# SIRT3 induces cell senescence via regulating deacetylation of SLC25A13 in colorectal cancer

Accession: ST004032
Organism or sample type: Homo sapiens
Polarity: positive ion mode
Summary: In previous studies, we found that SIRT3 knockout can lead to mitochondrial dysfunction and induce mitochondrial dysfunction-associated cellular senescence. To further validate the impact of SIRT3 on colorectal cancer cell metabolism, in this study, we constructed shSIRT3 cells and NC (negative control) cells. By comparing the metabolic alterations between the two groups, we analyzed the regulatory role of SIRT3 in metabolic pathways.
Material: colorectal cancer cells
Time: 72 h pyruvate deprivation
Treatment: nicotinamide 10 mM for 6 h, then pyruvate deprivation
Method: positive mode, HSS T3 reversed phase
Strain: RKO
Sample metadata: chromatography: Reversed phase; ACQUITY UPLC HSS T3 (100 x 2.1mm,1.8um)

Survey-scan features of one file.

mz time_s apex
447.9019 69 4.4e5
187.0569 69 4.4e5
132.9866 69 3.7e5
1031.7957 69 3.6e5
217.1037 69 3.5e5
940.8142 70 2.3e6
884.8261 70 1.4e6
217.0461 70 1.3e6
106.0263 70 1.2e6
589.8815 70 1.2e6
239.1605 70 1.2e6
793.8423 70 1.1e6
166.0467 70 9.1e5
156.0760 70 8.8e5
301.1394 70 8.8e5
643.3616 70 8.7e5
895.8229 70 8.0e5
124.0729 70 7.8e5
861.8294 70 7.2e5
601.8811 70 7.1e5
555.8882 70 6.8e5
1043.2975 70 6.5e5
684.9217 70 6.2e5
290.0843 70 6.2e5
963.8095 70 6.2e5
802.9587 70 6.1e5
195.0983 70 5.5e5
226.0675 70 5.3e5
631.8621 70 5.3e5
734.9718 70 5.3e5
692.3632 70 5.0e5
718.9158 70 4.8e5
393.0807 70 4.7e5
181.0826 70 4.6e5
733.8424 70 4.5e5
211.0931 70 4.4e5
82.0266 70 4.1e5
147.0021 70 3.7e5
804.8399 71 5.0e6
514.8726 71 4.8e6
174.9372 71 4.2e6
676.8529 71 4.0e6
113.0571 71 3.8e6
608.8657 71 3.7e6
532.8922 71 3.5e6
872.8268 71 3.5e6
718.8330 71 3.4e6
309.2019 71 3.4e6
1008.8008 71 3.4e6
744.8398 71 3.2e6
1042.7953 71 3.1e6
574.8723 71 2.8e6
185.0412 71 2.6e6
327.0497 71 2.6e6
812.8268 71 2.6e6
846.8206 71 2.3e6
880.8138 71 2.0e6
635.3739 71 2.0e6
737.3544 71 1.9e6
703.3609 71 1.8e6
771.3478 71 1.4e6
135.0023 71 1.4e6
567.3873 71 1.3e6
463.0235 71 1.3e6
78.0949 71 1.3e6
914.8081 71 1.3e6
922.7950 71 1.3e6
941.3157 71 1.2e6
805.3413 71 1.2e6
568.8901 71 1.0e6
136.0475 71 1.0e6
982.7945 71 1.0e6
85.6490 71 9.9e5
540.8790 71 9.7e5
168.1463 71 9.5e5
873.3281 71 9.4e5
948.8011 71 9.3e5
929.8175 71 9.0e5
598.9979 71 8.8e5
270.9761 71 8.5e5
93.2031 71 8.3e5
975.3100 71 8.3e5
779.3350 71 8.1e5
1009.3030 71 8.1e5
907.3227 71 7.8e5
533.3942 71 7.2e5
78.0936 71 6.7e5
313.0340 71 6.2e5
394.8720 71 5.8e5
85.6475 71 5.4e5
147.1616 71 5.2e5
582.9412 71 4.9e5
787.8254 71 4.8e5
312.9088 71 4.7e5
173.0776 71 4.5e5
93.2013 71 4.4e5
263.1448 71 4.3e5
245.0474 71 4.2e5
413.2639 71 4.0e5
120.9868 71 3.7e5
167.0671 71 3.7e5
692.8295 71 3.7e5
293.2072 71 3.7e5
106.9504 72 2.7e6
244.9223 72 2.1e6
258.8979 72 1.3e6
259.0627 72 1.2e6
167.0307 72 1.1e6
208.0573 72 6.4e5
209.0774 72 5.2e5
169.0939 73 5.2e6
210.9345 73 4.9e6
186.9110 73 3.5e6
177.0601 73 2.2e6
155.0784 73 2.0e6
122.9241 73 1.2e6
358.8615 74 4.9e6
268.8927 74 4.8e6
352.8956 74 3.9e6
284.9086 74 3.7e6
207.9713 74 2.1e6
96.8412 74 7.1e5
224.8846 75 4.1e6
406.7910 75 2.0e6
408.7880 75 1.9e6
466.7466 75 1.8e6
296.8197 75 1.6e6
464.7495 75 1.5e6
260.8610 75 1.3e6
534.7337 75 1.0e6
532.7363 75 6.9e5
98.9188 75 4.5e6
338.8041 75 3.5e6
340.8012 75 2.8e6
398.7593 75 2.7e6
396.7623 75 2.3e6
80.9467 75 2.3e6
456.7177 75 2.0e6
342.7980 75 1.2e6
354.7779 75 9.7e5
298.8168 75 9.5e5
468.7435 75 8.1e5
472.6919 75 6.9e5
80.9460 75 6.8e5
222.8667 76 5.3e6
440.7232 76 5.2e6
384.7618 76 5.1e6
232.8955 76 5.1e6
268.8452 76 5.1e6
276.8770 76 5.0e6
326.8035 76 4.9e6
219.0255 76 4.7e6
380.7677 76 4.1e6
442.7202 76 4.1e6
394.7906 76 4.0e6
224.8638 76 3.9e6
508.7105 76 3.7e6
272.7932 76 3.6e6
280.8250 76 3.4e6
282.8221 76 3.3e6
498.6816 76 3.1e6
112.8955 76 3.1e6
340.7804 76 2.9e6
438.7262 76 2.8e6
566.6686 76 2.8e6
150.9317 76 2.8e6
120.0029 76 2.8e6
338.7834 76 2.6e6
270.7962 76 2.6e6
500.6787 76 2.5e6
398.7390 76 2.3e6
350.8091 76 2.2e6
210.8870 76 2.2e6
234.8927 76 2.2e6
200.8582 76 2.0e6
444.7173 76 1.8e6
142.9000 76 1.8e6
400.7360 76 1.7e6
330.7515 76 1.7e6
260.8135 76 1.6e6
154.8797 76 1.6e6
290.8537 76 1.6e6
342.7776 76 1.5e6
556.6397 76 1.5e6
212.8380 76 1.5e6
458.6940 76 1.4e6
586.7255 76 1.4e6
528.7680 76 1.4e6
205.1538 76 1.4e6
558.6369 76 1.4e6
386.7589 76 1.4e6
284.8192 76 1.4e6
502.6758 76 1.3e6
400.7563 76 1.3e6
616.5951 76 1.2e6
358.8411 76 1.1e6
156.8767 76 1.1e6
496.6844 76 1.0e6
328.7546 76 1.0e6
404.8192 76 1.0e6
356.7750 76 9.1e5
164.9085 76 9.1e5
560.6335 76 8.8e5
360.8378 76 8.8e5
522.7080 76 7.8e5
300.8825 76 5.3e5
422.7648 76 4.1e5
320.8164 76 3.9e5
372.7361 77 4.3e6
430.6944 77 3.6e6
374.7331 77 3.6e6
316.7748 77 3.5e6
312.7806 77 3.5e6
177.0238 77 3.1e6
189.1589 77 3.0e6
264.0125 77 2.3e6
222.0281 77 2.2e6
370.7390 77 2.2e6
148.0031 77 2.1e6
434.6884 77 1.8e6
274.7904 77 1.7e6
448.6654 77 1.6e6
199.9896 77 1.5e6
332.7487 77 1.5e6
446.6684 77 1.4e6
214.8350 77 1.3e6
257.9478 77 1.3e6
458.7146 77 1.2e6
454.7207 77 1.2e6
318.7719 77 1.1e6
323.8878 77 9.2e5
265.9296 77 8.7e5
374.7805 77 7.2e5
275.9584 77 7.0e5
183.0620 77 4.1e5
156.0260 78 5.0e6
151.0471 78 4.3e6
76.0397 78 4.1e6
91.0584 78 4.1e6
432.6916 78 3.9e6
178.0079 78 3.8e6
128.0314 78 3.7e6
169.9850 78 3.1e6
260.0257 78 3.1e6
164.0076 78 2.5e6
176.1155 78 2.4e6
488.6526 78 2.3e6
490.6498 78 2.0e6
185.9894 78 2.0e6
428.6975 78 1.9e6
390.7069 78 1.4e6
376.7776 78 1.1e6
171.1484 78 9.6e5
116.0397 78 7.0e5
274.9889 78 6.0e5
338.0487 79 5.3e6
106.0498 79 4.8e6
283.9867 79 4.0e6
221.9869 79 3.8e6
180.0025 79 3.2e6
132.0650 79 3.0e6
289.9739 79 2.4e6
340.0458 79 2.0e6
145.9845 79 1.8e6
341.9452 79 1.7e6
396.0072 79 1.6e6
310.9974 79 1.3e6
234.1072 79 1.2e6
195.0020 79 1.1e6
387.8802 79 9.8e5
389.8768 79 8.7e5
383.0393 80 5.4e6
249.9817 80 4.2e6
333.0626 80 4.0e6
145.0488 80 3.7e6
524.9793 80 3.1e6
216.0621 80 3.0e6
400.0488 80 3.0e6
273.9604 80 2.4e6
229.9791 80 2.3e6
329.9218 80 2.0e6
287.9371 80 1.4e6
251.9786 80 1.3e6
263.0723 80 1.3e6
149.0569 80 1.1e6
131.0335 80 9.6e5
297.9661 80 8.6e5
339.0757 80 5.3e6
207.9973 80 5.0e6
431.9397 80 4.6e6
502.9977 80 4.3e6
409.9578 80 4.1e6
453.9216 80 3.4e6
327.9552 80 2.4e6
349.9371 80 2.0e6
391.9216 80 1.9e6
551.8981 80 1.8e6
269.0382 80 1.7e6
573.8793 80 1.3e6
247.0564 80 1.2e6
644.9372 80 1.1e6
126.0534 80 9.9e5
331.9186 80 9.5e5
291.0200 80 9.0e5
355.9448 80 8.4e5
265.9553 80 7.3e5
451.8768 80 5.5e5
104.0706 81 3.7e6
382.8637 81 3.4e6
233.0620 81 1.9e6
189.1337 81 1.9e6
219.0464 81 1.2e6
212.0420 81 1.1e6
402.9756 81 9.2e5
449.8797 81 8.8e5
393.9183 81 7.9e5
511.8796 81 7.9e5
398.8374 81 7.0e5
323.0096 81 7.0e5
407.8949 81 6.3e5
403.9445 81 6.2e5
413.9032 81 5.2e5
173.0202 81 4.8e5
115.0751 81 4.8e5
191.0306 81 4.7e5
324.0437 82 1.8e6
240.9237 82 1.8e6
166.0525 82 1.6e6
155.0096 82 1.5e6
278.8793 82 1.5e6
176.9915 82 1.4e6
253.0071 82 1.2e6
249.0704 82 1.1e6
116.9945 82 9.9e5
302.0619 82 9.8e5
196.9602 82 9.2e5
502.8219 82 8.7e5
100.9884 82 8.7e5
346.0256 82 7.7e5
404.8457 82 7.6e5
243.0252 82 7.3e5
116.1149 82 6.3e5
221.1525 82 6.3e5
261.0356 82 5.9e5
304.9992 83 2.9e6
320.8638 83 2.7e6
138.0676 83 2.3e6
87.0805 83 1.8e6
342.8456 83 1.8e6
284.8872 83 1.6e6
94.0653 83 1.3e6
313.0277 83 1.2e6
101.0233 83 9.9e5
322.8607 83 9.6e5
424.9572 83 8.2e5
400.8039 83 7.1e5
378.8223 83 6.7e5
362.9572 83 6.6e5
344.8425 83 6.3e5
335.0096 83 6.1e5
91.0391 83 5.8e5
258.8640 84 2.7e6
190.9707 84 2.2e6
260.8610 84 1.6e6
144.1012 84 1.5e6
224.8845 84 1.5e6
168.9889 84 1.4e6
318.8193 84 1.4e6
212.9525 84 1.3e6
200.9058 84 1.2e6
364.0359 84 1.1e6
82.0654 84 8.9e5
129.0541 84 8.6e5
274.8377 84 6.2e5
458.7621 84 5.9e5
276.8349 84 5.7e5
216.9838 84 5.1e5
402.8011 84 5.0e5
320.8164 84 4.6e5
260.0517 85 3.1e6
93.0547 85 2.9e6
86.0966 85 2.3e6
412.0337 85 1.9e6
252.1064 85 1.8e6
302.0361 85 1.6e6
365.1032 85 1.6e6
474.0337 85 1.5e6
234.0961 85 6.9e5
121.1220 85 6.8e5
304.0331 85 4.9e5
153.1267 85 4.1e5
163.0594 85 4.0e5
138.0543 85 5.2e6
186.0752 85 4.6e6
83.0606 85 4.5e6
205.0808 85 4.4e6
144.0649 85 4.3e6
112.0503 85 3.8e6
222.0961 85 3.8e6
280.1012 85 3.6e6
